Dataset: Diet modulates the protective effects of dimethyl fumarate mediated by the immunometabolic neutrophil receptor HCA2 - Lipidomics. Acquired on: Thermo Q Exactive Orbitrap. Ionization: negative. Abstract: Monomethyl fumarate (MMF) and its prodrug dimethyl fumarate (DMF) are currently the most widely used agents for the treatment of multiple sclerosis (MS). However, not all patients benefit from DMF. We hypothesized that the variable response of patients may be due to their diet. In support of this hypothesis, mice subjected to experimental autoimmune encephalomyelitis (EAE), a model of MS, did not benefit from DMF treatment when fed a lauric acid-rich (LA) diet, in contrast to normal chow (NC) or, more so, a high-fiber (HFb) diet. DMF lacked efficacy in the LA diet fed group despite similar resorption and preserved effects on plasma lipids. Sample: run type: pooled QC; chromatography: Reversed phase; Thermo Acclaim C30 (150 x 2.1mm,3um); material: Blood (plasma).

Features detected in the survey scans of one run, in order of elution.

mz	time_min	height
627.5340	12.76	4.8e4
987.8989	12.76	4.4e4
316.9484	12.76	4.2e4
1794.8178	12.76	3.4e4
1489.8763	12.76	3.4e4
1455.0676	12.76	3.3e4
738.8916	12.76	3.1e4
954.4071	12.76	3.0e4
646.8586	12.76	2.9e4
1021.8906	12.76	2.8e4
1010.5556	12.80	2.7e5
1078.5433	12.80	2.1e5
1146.5309	12.80	1.6e5
1214.5192	12.80	9.9e4
1007.5970	12.80	7.4e4
1075.5841	12.80	6.6e4
1143.5759	12.80	4.5e4
1160.5522	12.80	3.8e4
871.6195	12.82	2.1e5
743.6082	12.82	1.8e5
794.5336	12.82	1.6e5
939.6063	12.82	1.2e5
1439.8833	12.82	7.1e4
888.5347	12.87	1.5e5
653.5851	12.87	9.3e4
956.5229	12.87	8.8e4
2243.4762	12.87	8.7e4
1248.3076	12.87	7.1e4
1120.5292	12.87	5.9e4
2311.4575	12.87	4.6e4
820.5489	12.92	2.5e5
1594.1974	12.92	1.8e5
1250.4860	12.92	1.6e5
794.5707	12.92	1.4e5
1730.1703	12.92	1.3e5
1662.1842	12.92	1.2e5
1541.1699	12.92	9.4e4
1080.5985	12.92	8.5e4
1798.1614	12.92	8.5e4
1867.1549	12.92	7.4e4
756.5919	12.92	5.4e4
916.5693	12.92	5.1e4
1113.5161	12.92	4.9e4
768.5559	12.97	3.2e5
958.5554	12.97	3.2e5
2543.7791	12.97	2.9e5
2475.7903	12.97	2.6e5
2611.7654	12.97	2.4e5
2679.7581	12.97	2.0e5
971.6632	12.97	1.9e5
2407.8096	12.97	1.8e5
962.5679	12.97	1.7e5
778.5780	12.97	1.6e5
917.5860	12.97	1.6e5
1678.1706	12.97	1.6e5
2567.8280	12.97	1.5e5
1773.1781	12.97	1.5e5
2747.7319	12.97	1.4e5
1841.1618	12.97	1.4e5
1098.5416	12.97	1.4e5
2884.7168	12.97	1.4e5
798.6010	12.97	1.3e5
1610.1820	12.97	1.2e5
2815.7252	12.97	1.2e5
1770.2088	12.97	1.2e5
1906.1841	12.97	1.2e5
1886.1448	12.97	1.2e5
1975.1709	12.97	1.1e5
1647.2286	12.97	1.0e5
840.5740	12.97	1.0e5
1705.1912	12.97	1.0e5
1702.2213	12.97	9.9e4
1908.1728	12.97	9.9e4
2952.6854	12.97	9.4e4
2018.0980	12.97	9.1e4
944.6200	12.97	8.5e4
2232.0937	12.97	8.3e4
984.5560	12.97	7.8e4
2038.0974	12.97	7.6e4
2111.1380	12.97	7.3e4
1052.5461	12.97	7.3e4
1080.7855	12.97	6.3e4
895.6302	12.97	5.9e4
2300.0782	12.97	5.3e4
1972.1109	12.97	5.2e4
2087.0933	12.97	4.7e4
982.5981	13.03	3.3e5
1026.5428	13.03	2.9e5
1050.5857	13.03	2.8e5
2028.1341	13.03	2.7e5
1118.5736	13.03	2.5e5
876.6343	13.03	2.4e5
1847.2289	13.03	2.4e5
2096.1215	13.03	2.2e5
985.5737	13.03	2.0e5
1053.5588	13.03	2.0e5
1915.2133	13.03	2.0e5
832.5021	13.03	1.7e5
1814.1440	13.03	1.7e5
870.6226	13.03	1.6e5
1746.1569	13.03	1.5e5
2164.1086	13.03	1.3e5
1030.5543	13.03	1.3e5
1909.1527	13.03	1.3e5
992.5501	13.03	1.3e5
1838.2000	13.03	1.2e5
773.5327	13.03	1.2e5
1163.5207	13.03	1.2e5
1983.2043	13.03	1.2e5
2051.1848	13.03	1.1e5
2499.8502	13.03	1.0e5
1882.1273	13.03	1.0e5
2045.1274	13.03	1.0e5
1323.5396	13.03	9.6e4
1950.1163	13.03	9.2e4
836.5820	13.03	8.5e4
1175.5526	13.03	8.3e4
913.6197	13.03	7.8e4
1012.6093	13.03	7.7e4
2179.1195	13.03	7.2e4
2634.8192	13.03	6.8e4
2181.1015	13.03	5.2e4
2247.1072	13.03	5.0e4
2368.0637	13.03	4.3e4
1182.5004	13.07	2.5e5
1094.5291	13.07	1.9e5
1166.5284	13.07	1.2e5
1318.4750	13.07	1.2e5
1970.1074	13.07	1.2e5
1060.5366	13.07	1.1e5
2042.1487	13.07	1.0e5
869.6746	13.07	8.6e4
937.6622	13.07	7.1e4
2106.0823	13.07	6.0e4
1127.6092	13.11	2.4e5
572.4320	13.11	2.2e5
1195.5986	13.11	1.5e5
1189.5323	13.11	1.2e5
1234.5142	13.11	7.8e4
2113.1170	13.11	7.0e4
2154.0900	13.11	6.4e4
1331.5719	13.11	6.3e4
1302.4999	13.11	5.9e4
1216.5750	13.11	5.9e4
1399.5587	13.11	4.6e4
1267.5724	13.11	4.3e4
1174.5525	13.13	2.0e5
1186.5620	13.13	1.9e5
1444.4962	13.13	1.7e5
1254.5499	13.13	1.7e5
1230.5029	13.13	1.4e5
1322.5365	13.13	1.2e5
1263.5839	13.13	1.1e5
1298.4918	13.13	1.1e5
1390.5247	13.13	9.1e4
1400.4849	13.13	4.6e4
1594.4921	13.13	4.2e4
1376.5073	13.16	2.8e5
1162.5158	13.16	1.5e5
1121.5470	13.16	1.5e5
1512.4841	13.16	1.4e5
908.6400	13.16	1.2e5
1580.4710	13.16	1.0e5
1257.5185	13.16	1.0e5
1148.5839	13.16	8.6e4
2301.0829	13.16	7.7e4
1325.5051	13.16	6.7e4
1458.5166	13.16	6.3e4
1434.4677	13.16	6.1e4
1370.4860	13.16	4.8e4
780.6383	13.19	2.2e5
894.6255	13.19	7.1e4
1366.4781	13.19	6.9e4
1648.4641	13.19	5.2e4
1570.4386	13.19	4.6e4
1502.4538	13.19	3.7e4
1480.8921	13.22	2.6e5
1211.8045	13.22	6.8e4
1165.7955	13.22	4.9e4
1548.8755	13.22	3.9e4
718.5410	13.22	3.9e4
1550.8899	13.22	3.9e4
1851.1997	13.22	3.7e4
860.5839	13.25	1.3e5
1647.2364	13.25	3.2e4
1783.2116	13.25	2.8e4
796.5510	13.29	1.3e5
864.5375	13.29	8.4e4
1000.5137	13.29	4.8e4
498.7856	13.29	4.2e4
512.8017	13.29	3.3e4
438.0994	13.29	3.1e4
1068.5021	13.29	3.1e4
818.6218	13.29	2.8e4
686.4277	13.29	2.8e4
754.6237	13.32	2.6e5
798.6053	13.32	1.7e5
1130.5798	13.32	1.3e5
790.6010	13.32	9.6e4
971.6661	13.32	8.8e4
